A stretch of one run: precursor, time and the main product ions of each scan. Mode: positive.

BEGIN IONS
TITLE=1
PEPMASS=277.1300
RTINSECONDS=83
114.0417 43
117.0247 47
137.1338 27
141.1525 32
149.0399 74
149.9528 33
151.0291 32
172.9796 36
175.1462 54
201.1674 92
203.0117 999
207.0003 22
217.2168 58
217.9308 51
219.0693 83
221.1238 75
229.7793 24
231.1045 262
233.0242 97
235.1989 104
235.9918 137
236.8190 68
241.1000 76
245.8912 43
259.0657 381
259.9751 140
END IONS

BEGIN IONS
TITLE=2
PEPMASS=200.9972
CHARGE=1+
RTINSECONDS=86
100.9569 93
115.9806 80
118.9676 173
125.9724 37
133.9911 88
136.9543 60
139.9881 25
140.9960 28
142.0037 148
157.0272 276
159.0065 118
159.9703 999
160.0136 99
170.0099 39
173.9935 42
175.0374 32
177.9809 315
185.0334 40
END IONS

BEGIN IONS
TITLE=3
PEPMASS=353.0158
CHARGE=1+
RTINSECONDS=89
109.1343 61
123.1640 76
125.1316 64
127.1014 97
179.2039 100
183.0449 45
193.0967 237
225.1422 60
239.1595 155
251.1133 59
255.1526 117
280.1606 63
282.2025 46
287.2826 67
289.1443 70
290.0644 227
292.0186 113
293.0974 322
295.1461 129
299.2490 70
303.3098 46
308.1304 130
310.2086 57
311.8962 232
317.2326 214
334.3927 152
335.2426 999
336.3197 139
END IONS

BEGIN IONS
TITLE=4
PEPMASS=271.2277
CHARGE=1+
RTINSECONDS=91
125.1582 21
134.0277 42
143.0101 32
148.9776 29
157.0568 36
173.0981 22
179.1700 88
181.1769 34
189.1189 84
193.0818 112
197.0101 39
199.0451 45
207.0903 38
211.1482 53
212.1798 105
226.1690 83
226.8357 66
230.0505 54
235.2083 509
236.2501 50
239.2147 137
243.1729 123
245.7415 38
253.1111 999
254.1735 198
END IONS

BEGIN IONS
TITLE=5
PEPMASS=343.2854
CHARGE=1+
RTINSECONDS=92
100.9854 57
113.1129 56
119.0512 214
139.0583 71
142.9593 84
182.0082 54
185.1583 42
186.0663 125
207.1227 55
230.9815 999
239.2340 91
240.2782 374
243.0855 398
254.2521 60
265.2142 92
269.3318 43
280.2139 234
283.3139 114
298.3115 209
299.0974 333
299.9832 187
301.9506 185
303.0012 49
311.1182 72
325.2458 721
326.2862 568
327.0362 75
327.9949 54
END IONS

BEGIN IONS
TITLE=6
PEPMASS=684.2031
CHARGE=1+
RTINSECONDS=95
91.9467 21
149.0449 325
167.0557 66
187.1677 22
207.0320 30
221.0842 335
223.0635 41
225.0427 275
239.0949 172
263.8561 21
265.2864 22
281.0510 101
285.0097 210
299.0624 190
341.0181 577
342.9981 29
355.0701 597
359.0288 999
400.9830 125
418.9953 67
429.0883 309
475.0050 30
515.9627 21
544.2136 24
553.1883 21
END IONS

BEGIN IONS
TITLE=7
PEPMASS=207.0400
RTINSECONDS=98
73.0007 132
95.1164 160
119.1116 78
123.0795 274
131.0849 168
135.0999 85
137.0584 60
145.1148 28
147.1151 108
148.9999 195
161.2034 326
165.1222 284
166.1203 465
166.8429 89
171.1621 49
179.1984 245
184.0914 33
188.2401 47
189.1668 999
190.0415 52
194.2030 40
END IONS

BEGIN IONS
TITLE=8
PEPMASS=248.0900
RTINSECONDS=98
160.0179 12
188.0490 23
203.0130 17
205.0280 205
206.0801 11
231.0979 6
248.0902 999
END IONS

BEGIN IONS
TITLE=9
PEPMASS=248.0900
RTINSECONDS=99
95.1094 103
125.0101 43
138.1836 105
189.1507 100
204.0887 78
204.9919 999
205.8523 82
212.9008 98
221.1183 33
230.1322 577
230.9517 44
END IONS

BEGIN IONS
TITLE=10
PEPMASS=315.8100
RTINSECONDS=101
142.0615 48
153.2021 43
171.0952 42
179.1784 59
189.1240 35
203.0898 36
214.2316 44
225.2092 36
228.0960 29
237.1973 31
238.0099 42
239.1120 32
240.0066 86
241.2390 128
242.1749 73
243.0162 47
257.0406 281
258.1943 47
269.1878 174
270.2595 267
271.2090 437
273.1182 46
274.0638 112
274.8891 619
280.2046 89
281.1333 104
298.2910 999
299.1751 759
END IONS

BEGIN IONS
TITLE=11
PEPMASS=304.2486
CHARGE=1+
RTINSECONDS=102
103.0779 31
113.0875 318
138.0376 24
145.9824 40
171.2152 76
172.0499 40
201.1810 212
213.2578 50
216.0504 94
223.1632 41
225.2116 65
231.9277 28
241.1367 309
241.9902 30
244.1685 49
245.2102 47
247.1018 82
259.1093 480
259.8217 146
260.8904 118
263.0547 298
263.9063 32
267.7809 31
269.0853 155
286.1375 471
287.1194 999
287.7510 35
END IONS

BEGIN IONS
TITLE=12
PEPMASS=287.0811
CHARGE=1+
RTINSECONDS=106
109.1357 27
129.9941 21
157.0904 28
176.9447 999
188.9226 21
205.0174 34
211.0405 21
224.9605 35
227.1137 115
229.1600 28
231.0634 74
241.8393 43
245.0432 31
246.0171 28
259.0965 34
269.1404 167
270.0570 215
END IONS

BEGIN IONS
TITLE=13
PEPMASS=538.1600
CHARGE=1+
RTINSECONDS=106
149.0451 890
150.0438 112
151.0416 213
167.0556 145
169.0530 66
221.0844 115
222.0869 47
223.0645 109
224.0639 48
225.0603 102
239.0942 64
281.0514 668
282.0521 308
283.0490 599
299.0624 825
300.0622 424
301.0594 999
341.0167 87
342.0158 51
343.0143 98
344.9780 81
345.9774 109
346.9745 303
359.0257 90
361.0257 235
415.0370 105
416.0371 128
417.0353 810
END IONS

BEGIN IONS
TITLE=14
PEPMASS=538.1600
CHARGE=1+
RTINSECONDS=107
281.0133 95
281.9841 70
282.9894 110
505.0954 339
521.0990 999
END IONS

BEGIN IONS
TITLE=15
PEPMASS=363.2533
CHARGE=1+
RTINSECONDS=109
148.9335 168
205.0328 48
247.0260 999
265.0878 272
300.0991 48
303.3351 34
305.1801 28
317.2744 25
318.2339 32
321.8441 62
326.8944 41
328.0778 22
335.2223 21
345.1226 155
345.9982 33
END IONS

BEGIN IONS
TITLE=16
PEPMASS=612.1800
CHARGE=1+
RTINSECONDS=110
220.9820 38
222.0078 22
222.9850 23
281.1211 32
355.0486 528
356.0718 310
357.0379 999
371.1635 55
372.1883 21
373.2065 59
556.2951 29
579.1276 79
594.9345 118
END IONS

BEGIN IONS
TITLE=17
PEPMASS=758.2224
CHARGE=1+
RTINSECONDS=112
97.9771 47
108.9765 47
116.9860 57
125.0442 49
147.0686 80
149.0448 705
167.0550 120
196.9447 56
202.7715 54
221.0843 518
225.0429 363
239.0950 247
281.0512 712
285.0102 145
299.0616 999
340.0800 69
341.0182 444
344.9763 241
355.0698 526
359.0283 829
415.0360 556
429.0877 155
END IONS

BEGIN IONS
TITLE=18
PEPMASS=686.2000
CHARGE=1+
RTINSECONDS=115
221.0821 34
281.0465 38
296.1999 20
326.9596 22
341.0071 123
342.1577 37
343.0337 140
355.1883 226
356.1097 101
357.0399 167
371.2026 140
373.1691 32
429.0760 388
430.1144 391
431.0725 999
431.6801 69
445.1469 33
641.1470 26
668.9710 21
END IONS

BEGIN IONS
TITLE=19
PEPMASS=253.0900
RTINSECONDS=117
125.0112 35
135.1399 33
137.1384 40
147.0143 25
151.0301 56
163.1207 20
169.0341 24
171.0399 23
176.8662 27
183.1337 26
192.9946 33
195.0017 142
206.0458 36
207.1991 138
209.1445 23
211.0957 73
217.1739 259
225.2280 63
235.1691 999
236.2261 32
END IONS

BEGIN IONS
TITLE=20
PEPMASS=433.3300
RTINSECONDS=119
99.0502 98
208.9856 43
210.9633 88
233.2606 25
275.1942 139
289.2514 192
293.2022 60
307.2633 22
318.9989 206
320.0272 33
320.9261 999
322.0246 72
322.8918 650
324.0471 78
335.3278 35
343.1155 39
343.9330 26
345.0208 52
371.2761 32
388.2284 48
391.2418 39
391.8629 135
392.8995 63
397.1604 41
397.8945 65
405.2292 40
415.4673 67
416.3195 114
END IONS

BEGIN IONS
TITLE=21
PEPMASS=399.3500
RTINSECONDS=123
111.0570 45
128.9533 203
198.9917 44
255.1519 999
273.1870 283
299.1946 225
336.2909 20
341.1579 41
354.1185 34
357.8195 53
358.7415 44
381.4053 74
END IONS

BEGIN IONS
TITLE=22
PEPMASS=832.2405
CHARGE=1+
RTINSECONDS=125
149.0451 360
203.0816 66
221.0847 296
225.0426 199
239.0969 194
281.0516 334
285.0089 188
299.0621 453
341.0172 156
355.0699 999
359.0285 185
400.9848 107
401.1376 63
406.0868 77
415.0388 153
418.9966 94
424.7887 68
581.9238 77
647.3677 67
720.9937 62
END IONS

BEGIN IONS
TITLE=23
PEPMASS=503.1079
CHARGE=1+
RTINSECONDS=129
150.0338 35
231.8519 46
265.1296 48
280.9961 999
281.9825 35
285.3483 135
286.1893 34
340.9327 90
344.3533 79
347.2764 40
359.3002 39
361.2421 57
366.9154 48
378.4368 60
380.2954 35
405.3363 53
415.0378 277
422.3965 85
423.1290 40
440.1978 180
444.2665 86
445.0207 131
458.2546 136
460.4845 55
461.9350 155
472.8243 40
485.3020 244
486.0587 124
END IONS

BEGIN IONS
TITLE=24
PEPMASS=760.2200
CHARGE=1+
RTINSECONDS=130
184.0150 53
221.0234 108
252.0698 87
267.0427 75
281.1087 999
281.9476 512
282.9797 630
327.0408 61
329.2307 101
341.1364 261
342.0695 122
343.1242 80
355.1793 396
357.1519 90
371.1580 213
415.0784 78
417.9825 61
429.2427 487
430.2858 186
431.1791 462
503.1814 668
504.2473 253
505.1284 872
519.0756 92
575.5972 131
697.5706 110
742.4351 132
743.1952 145
END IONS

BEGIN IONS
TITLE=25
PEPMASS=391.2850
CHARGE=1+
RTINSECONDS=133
113.0413 332
148.9670 999
166.9861 220
261.0453 215
279.1037 996
373.2299 24
END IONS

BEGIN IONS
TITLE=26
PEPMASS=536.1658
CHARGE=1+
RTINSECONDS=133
147.0657 31
149.0449 562
167.0554 127
221.0843 122
223.0635 109
225.0430 42
239.0951 59
281.0513 776
299.0620 999
326.9660 54
341.0180 109
344.9763 237
355.0688 21
359.0289 167
415.0368 465
503.1053 24
END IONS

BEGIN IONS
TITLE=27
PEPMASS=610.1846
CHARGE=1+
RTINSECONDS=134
149.0449 169
167.0555 39
221.0844 277
239.0950 142
266.9987 48
281.0515 121
285.0098 310
299.0621 206
344.9755 43
355.0701 999
400.9850 119
415.0370 87
418.9949 76
END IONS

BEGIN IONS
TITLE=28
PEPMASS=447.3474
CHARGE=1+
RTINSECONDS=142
141.1225 666
149.0386 61
289.1470 999
307.2487 386
343.1436 27
366.3054 44
384.2585 28
402.3669 41
429.5005 59
431.1208 499
432.0217 40
END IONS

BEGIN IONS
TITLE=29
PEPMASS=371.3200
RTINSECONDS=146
111.0389 32
128.9632 257
146.9799 269
195.0157 42
241.0794 319
259.1252 999
268.2139 22
326.1105 24
329.0099 176
330.0879 23
353.1154 96
354.1399 25
355.0697 348
END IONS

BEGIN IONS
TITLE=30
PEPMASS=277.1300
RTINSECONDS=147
116.8446 48
149.1250 90
157.1246 45
159.0100 43
163.1843 29
169.1645 49
179.0902 54
195.1519 21
197.0770 47
203.0676 999
207.1256 53
215.9405 27
216.8772 61
218.1223 38
221.0926 42
232.2289 85
233.0186 192
233.7943 21
235.1996 110
235.8693 87
236.8699 39
241.2956 35
242.0159 71
249.1581 62
259.1506 547
274.9493 23
END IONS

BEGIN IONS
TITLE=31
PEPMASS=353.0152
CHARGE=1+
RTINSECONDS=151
137.1223 119
158.1881 34
165.1523 49
175.0712 29
195.0769 116
207.2552 36
254.1971 49
261.2167 103
264.1577 37
265.2230 82
269.1699 33
272.2169 27
280.2704 34
283.2581 38
284.2739 80
285.1418 54
287.3282 37
289.1164 107
291.3484 36
293.0569 36
294.2222 38
295.2365 45
305.0407 47
312.0298 59
317.2545 113
329.8392 26
335.3048 999
336.1885 64
END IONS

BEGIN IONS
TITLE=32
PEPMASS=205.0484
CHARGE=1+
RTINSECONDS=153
133.0033 43
147.1321 32
149.1113 109
159.0430 74
161.1304 23
163.0827 101
163.9736 999
164.8019 28
187.0987 32
END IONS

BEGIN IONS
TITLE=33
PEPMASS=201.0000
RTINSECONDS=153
100.9569 64
115.9805 56
118.9675 105
133.9911 57
136.9540 39
142.0036 55
157.0272 130
159.0064 47
159.9702 999
160.0128 33
177.9808 295
185.0332 21
END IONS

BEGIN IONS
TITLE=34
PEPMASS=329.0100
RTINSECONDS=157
174.9749 146
176.9766 70
250.9026 626
252.9388 999
253.7831 24
269.1082 27
283.1791 39
284.1734 50
310.2394 21
311.2368 74
END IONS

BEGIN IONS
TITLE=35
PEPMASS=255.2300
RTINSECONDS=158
58.0762 29
81.1168 36
95.1194 43
109.1494 62
125.1337 36
131.0721 29
135.1729 53
149.0485 35
157.1318 33
171.0163 21
177.1351 34
183.1774 23
195.0613 48
197.0348 41
209.1144 55
210.1667 47
214.0169 35
219.1680 253
228.1721 30
237.0882 999
238.0040 151
END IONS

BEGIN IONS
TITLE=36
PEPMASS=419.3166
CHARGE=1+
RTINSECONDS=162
127.0715 615
148.9244 132
265.1355 45
275.0616 999
275.9285 26
293.2100 405
319.1447 33
321.0642 80
338.4110 26
340.9413 33
346.1530 25
356.1805 91
363.2715 21
374.2822 169
375.1406 34
377.1607 24
387.2750 68
401.2808 128
402.1077 52
402.9031 26
410.8804 31
END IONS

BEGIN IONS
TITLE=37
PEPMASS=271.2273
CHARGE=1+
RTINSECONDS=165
101.1166 35
122.9951 31
127.0079 37
137.1503 30
151.1569 35
159.1390 83
161.1281 37
169.1237 89
175.0885 36
177.0676 27
193.1727 35
197.0066 98
205.1622 46
210.8569 69
212.2086 35
217.0228 67
224.9867 294
227.1585 42
230.0084 29
235.2126 53
236.2823 49
239.2070 41
240.1672 57
243.1334 42
244.0420 56
253.1420 999
254.1163 228
254.7707 51
END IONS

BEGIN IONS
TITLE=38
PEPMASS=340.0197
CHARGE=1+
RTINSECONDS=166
90.1250 83
129.1437 32
136.8512 26
177.1140 34
198.1941 33
219.0646 26
257.1895 35
259.8871 65
265.3323 38
276.1500 50
277.2178 129
279.3230 52
280.2313 43
282.0889 62
284.2080 58
292.0266 63
295.1908 999
296.2312 35
298.2523 103
299.3045 99
303.3416 30
305.2889 71
308.2687 88
310.2962 57
312.2212 89
322.2466 985
323.3510 255
325.0594 114
END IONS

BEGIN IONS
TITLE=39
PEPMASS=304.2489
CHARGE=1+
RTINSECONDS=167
90.0868 65
134.0601 90
137.1374 63
146.1768 52
185.0304 81
192.1967 57
197.0123 52
200.1979 157
214.0389 56
219.1808 61
222.1135 50
230.1740 98
240.2106 158
241.2287 467
242.9660 99
245.2816 57
247.0735 55
256.0378 102
256.9560 159
258.2733 214
259.1915 732
261.0843 102
262.0273 55
268.0324 117
272.1862 135
286.0879 829
287.0888 999
287.7946 90
END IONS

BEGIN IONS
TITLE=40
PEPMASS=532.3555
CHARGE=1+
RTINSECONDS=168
319.1092 40
375.1725 999
431.2351 760
487.2975 265
532.3558 47
END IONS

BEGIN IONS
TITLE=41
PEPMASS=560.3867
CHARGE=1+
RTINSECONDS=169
175.1178 79
209.1525 72
213.1409 112
253.2332 131
297.1880 74
307.1634 81
335.3363 90
387.4316 71
388.3778 102
403.2780 175
417.3613 140
432.3525 70
435.4534 110
455.2638 128
461.4369 131
479.3345 585
486.4444 93
487.3700 276
496.7654 119
497.4005 999
498.2419 84
515.2666 702
516.3420 105
525.4183 130
526.4639 107
542.4057 793
543.4834 377
551.4577 75
END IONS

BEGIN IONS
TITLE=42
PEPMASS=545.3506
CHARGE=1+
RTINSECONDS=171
213.0726 76
303.0319 46
310.1887 72
363.2888 54
374.2294 50
392.1290 147
418.4548 49
420.4692 134
447.3196 46
450.3222 59
453.2502 43
463.3943 75
464.4413 145
466.2975 81
481.3396 101
482.3624 435
485.2231 64
489.1944 150
499.3302 261
500.3659 418
501.3287 53
509.3315 48
513.2739 178
525.4745 62
527.3705 999
528.2104 145
536.7206 56
545.3486 134
END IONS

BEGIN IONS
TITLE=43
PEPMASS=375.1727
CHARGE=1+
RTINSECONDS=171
263.0473 999
319.1102 858
375.1732 190
END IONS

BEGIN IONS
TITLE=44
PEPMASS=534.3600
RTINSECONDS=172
152.0312 24
160.0188 22
192.8510 25
228.2505 20
244.3054 21
245.2332 21
324.8236 21
355.7233 24
375.1718 86
376.1758 477
377.1786 600
394.1480 20
423.0579 26
431.2340 36
432.2381 455
433.2409 999
471.2703 32
474.8708 34
488.3004 120
489.3041 738
509.5113 20
531.6874 24
534.3610 240
END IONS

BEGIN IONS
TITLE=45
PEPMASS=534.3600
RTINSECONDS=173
431.2211 22
432.2494 117
433.2087 196
487.3596 27
488.3225 373
489.2921 999
489.9535 41
517.2661 40
END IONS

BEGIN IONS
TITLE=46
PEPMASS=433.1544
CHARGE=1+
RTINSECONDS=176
159.0593 20
187.1281 20
215.1688 101
222.9800 92
227.0141 25
244.9149 96
271.1589 25
279.0589 336
320.9795 383
322.7208 29
335.1387 168
369.2568 22
376.3446 57
377.0663 999
378.1092 22
415.2101 77
416.2894 35
424.8268 38
433.1520 289
END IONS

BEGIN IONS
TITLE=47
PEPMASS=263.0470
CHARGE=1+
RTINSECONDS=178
81.0645 36
109.1062 35
123.1195 65
135.0406 25
139.0912 31
144.1191 32
149.1364 53
151.1668 32
161.1600 44
163.1315 29
165.1515 36
167.1816 39
177.1093 41
179.1842 43
189.1843 50
195.0576 107
199.1579 27
203.1325 131
204.1625 70
205.0281 124
207.1860 32
217.2191 31
221.1439 67
227.1343 71
235.1341 74
245.1154 999
246.0737 27
254.2535 30
END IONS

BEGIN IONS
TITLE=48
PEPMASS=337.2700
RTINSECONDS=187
81.1140 75
97.0454 69
107.1114 58
109.0626 98
111.0165 51
121.0298 104
123.1388 109
133.0565 58
135.0946 87
137.0200 59
147.0120 70
149.0508 118
151.1492 49
161.1592 113
163.1133 106
175.1777 133
177.1285 85
179.1443 51
189.0877 51
191.0269 51
245.1462 253
263.1550 371
279.1726 103
291.0356 142
292.1235 241
301.1606 151
319.2042 999
320.0711 94
END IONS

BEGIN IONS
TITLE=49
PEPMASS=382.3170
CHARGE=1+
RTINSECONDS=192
103.0555 999
175.0470 527
322.2849 25
337.1621 240
338.1815 148
347.2812 31
364.2292 259
365.1992 101
END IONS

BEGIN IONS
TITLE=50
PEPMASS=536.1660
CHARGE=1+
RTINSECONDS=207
147.0655 32
149.0450 549
167.0555 120
221.0846 115
223.0634 97
225.0429 36
239.0949 63
281.0515 734
299.0621 999
326.9660 65
341.0183 97
344.9767 240
355.0702 25
359.0291 152
415.0371 484
END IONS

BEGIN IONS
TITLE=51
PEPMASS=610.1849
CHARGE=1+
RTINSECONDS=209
149.0450 149
167.0562 29
221.0845 275
225.0425 25
239.0949 140
266.9985 40
281.0515 137
285.0098 310
299.0621 200
344.9766 48
355.0702 999
400.9851 123
415.0368 90
418.9956 69
END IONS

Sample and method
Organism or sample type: Mus musculus
Instrument: LTQ Orbitrap Velos
Material: lung
Time: 4 days
Method: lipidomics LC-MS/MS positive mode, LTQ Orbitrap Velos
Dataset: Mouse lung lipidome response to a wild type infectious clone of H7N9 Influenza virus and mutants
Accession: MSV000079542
